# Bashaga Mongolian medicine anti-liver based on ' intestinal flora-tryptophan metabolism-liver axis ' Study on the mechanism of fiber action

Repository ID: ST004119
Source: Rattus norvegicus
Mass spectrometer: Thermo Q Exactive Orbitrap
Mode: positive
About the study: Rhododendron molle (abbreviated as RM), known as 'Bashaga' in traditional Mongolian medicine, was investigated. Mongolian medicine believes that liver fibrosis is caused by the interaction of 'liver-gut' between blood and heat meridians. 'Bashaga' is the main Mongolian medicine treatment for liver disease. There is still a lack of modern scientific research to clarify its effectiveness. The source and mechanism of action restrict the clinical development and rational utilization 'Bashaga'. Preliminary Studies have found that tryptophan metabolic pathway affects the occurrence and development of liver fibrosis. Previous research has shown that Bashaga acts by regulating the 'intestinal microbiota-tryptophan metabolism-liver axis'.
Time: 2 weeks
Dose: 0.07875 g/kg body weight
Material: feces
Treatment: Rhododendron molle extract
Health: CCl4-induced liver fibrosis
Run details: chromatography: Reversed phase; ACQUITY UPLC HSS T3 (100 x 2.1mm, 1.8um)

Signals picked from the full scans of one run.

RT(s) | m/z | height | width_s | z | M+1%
715 | 491.3708 | 3.8e5 | 21 | - | -
715 | 924.2690 | 3.6e5 | 36 | - | -
715 | 595.4335 | 3.3e5 | 26 | - | -
715 | 395.3308 | 3.0e5 | 24 | - | -
715 | 571.4719 | 2.1e5 | 34 | - | -
717 | 483.3439 | 2.3e6 | 21 | 1 | 28
717 | 645.4128 | 1.5e6 | 19 | 1 | 54
717 | 443.3517 | 1.1e6 | 21 | 1 | 34
717 | 383.3307 | 8.0e5 | 17 | - | -
717 | 465.3706 | 6.5e5 | 17 | - | -
717 | 505.3495 | 5.7e5 | 15 | - | -
717 | 340.2845 | 4.8e5 | 15 | - | -
717 | 705.4888 | 2.8e5 | 17 | - | -
717 | 517.3505 | 2.8e5 | 28 | - | -
717 | 121.0400 | 2.8e5 | 43 | - | -
717 | 367.3359 | 2.2e5 | 11 | - | -
719 | 615.4591 | 2.4e6 | 56 | 1 | 43
719 | 635.4852 | 1.3e6 | 19 | 1 | 34
719 | 293.2475 | 1.0e6 | 11 | - | -
719 | 431.3519 | 8.7e5 | 13 | - | -
719 | 130.1542 | 8.0e5 | 24 | - | -
719 | 522.5975 | 5.8e5 | 19 | - | -
719 | 381.3513 | 4.7e5 | 11 | - | -
719 | 687.4808 | 4.3e5 | 11 | - | -
719 | 464.4463 | 3.1e5 | 26 | - | -
719 | 593.5108 | 2.9e5 | 13 | - | -
719 | 431.1886 | 2.4e5 | 15 | - | -
719 | 409.2711 | 2.3e5 | 15 | - | -
719 | 470.2758 | 2.1e5 | 15 | - | -
721 | 455.3500 | 1.1e6 | 11 | - | -
721 | 751.4595 | 9.2e5 | 15 | 1 | 63
721 | 633.5060 | 7.0e5 | 19 | 1 | 49
721 | 531.3661 | 5.8e5 | 13 | - | -
721 | 746.5039 | 5.5e5 | 13 | - | -
721 | 964.7806 | 5.2e5 | 69 | 1 | 59
721 | 563.3561 | 3.9e5 | 21 | - | -
721 | 638.5353 | 3.1e5 | 11 | - | -
721 | 389.2480 | 2.8e5 | 15 | - | -
721 | 625.4430 | 2.6e5 | 37 | - | -
721 | 331.2066 | 2.5e5 | 13 | - | -
721 | 605.5110 | 2.3e5 | 43 | - | -
721 | 848.6295 | 2.0e5 | 9 | - | -
723 | 441.3730 | 9.9e5 | 17 | - | -
723 | 383.3670 | 5.9e5 | 21 | 1 | 29
723 | 391.3415 | 3.8e5 | 17 | - | -
723 | 609.4699 | 3.4e5 | 15 | - | -
723 | 431.3130 | 2.8e5 | 17 | - | -
723 | 431.3886 | 2.7e5 | 19 | - | -
723 | 228.2325 | 2.1e5 | 39 | - | -
725 | 279.2319 | 2.1e6 | 11 | - | -
725 | 577.4820 | 8.0e5 | 13 | - | -
725 | 499.3395 | 6.4e5 | 13 | - | -
725 | 468.4200 | 6.2e5 | 21 | - | -
725 | 427.3693 | 5.8e5 | 6 | - | -
725 | 297.2421 | 3.8e5 | 15 | - | -
725 | 632.4935 | 3.3e5 | 56 | - | -
725 | 633.4522 | 2.9e5 | 36 | - | -
725 | 502.3580 | 2.6e5 | 15 | - | -
725 | 461.2876 | 2.5e5 | 36 | - | -
725 | 200.3130 | 2.4e5 | 49 | - | -
727 | 414.3940 | 9.1e5 | 9 | 1 | 32
727 | 334.3102 | 4.8e5 | 11 | - | -
727 | 112.5198 | 4.2e5 | 9 | - | -
727 | 328.2666 | 2.0e5 | 11 | - | -
727 | 103.0953 | 1.8e5 | 15 | - | -
730 | 360.2275 | 2.9e5 | 24 | - | -
732 | 411.3623 | 1.6e6 | 11 | - | -
732 | 310.3103 | 5.8e5 | 6 | - | -
732 | 397.3826 | 4.2e5 | 11 | - | -
732 | 621.3960 | 3.7e5 | 15 | - | -
732 | 582.5455 | 2.8e5 | 11 | - | -
732 | 374.7267 | 2.4e5 | 24 | - | -
734 | 415.3571 | 1.0e6 | 17 | - | -
734 | 604.5275 | 6.3e5 | 11 | - | -
734 | 217.1954 | 4.0e5 | 17 | - | -
734 | 607.4173 | 2.9e5 | 15 | - | -
736 | 454.3411 | 9.8e5 | 15 | - | -
736 | 556.5299 | 8.7e5 | 13 | 1 | 41
736 | 578.5118 | 6.0e5 | 17 | - | -
736 | 545.3236 | 5.2e5 | 9 | - | -
736 | 581.4371 | 5.0e5 | 11 | - | -
736 | 471.3447 | 3.6e5 | 6 | - | -
736 | 679.4387 | 3.4e5 | 9 | - | -
736 | 498.3636 | 2.9e5 | 32 | - | -
736 | 590.5350 | 2.7e5 | 26 | - | -
736 | 587.4661 | 2.6e5 | 41 | - | -
736 | 429.2822 | 2.5e5 | 24 | - | -
736 | 700.5194 | 2.2e5 | 17 | - | -
736 | 690.5001 | 2.2e5 | 13 | - | -
736 | 526.3946 | 2.0e5 | 21 | - | -
738 | 969.7365 | 1.2e6 | 49 | - | -
738 | 200.2553 | 2.6e5 | 36 | - | -
738 | 656.5460 | 2.6e5 | 24 | - | -
738 | 471.2997 | 2.3e5 | 32 | - | -
738 | 285.3342 | 2.1e5 | 11 | - | -
738 | 394.3159 | 1.7e5 | 21 | - | -
740 | 256.2635 | 1.9e6 | 17 | 1 | 21
740 | 427.3569 | 1.4e6 | 9 | 1 | 33
740 | 602.5115 | 3.2e5 | 9 | - | -
740 | 599.4105 | 1.8e5 | 13 | - | -
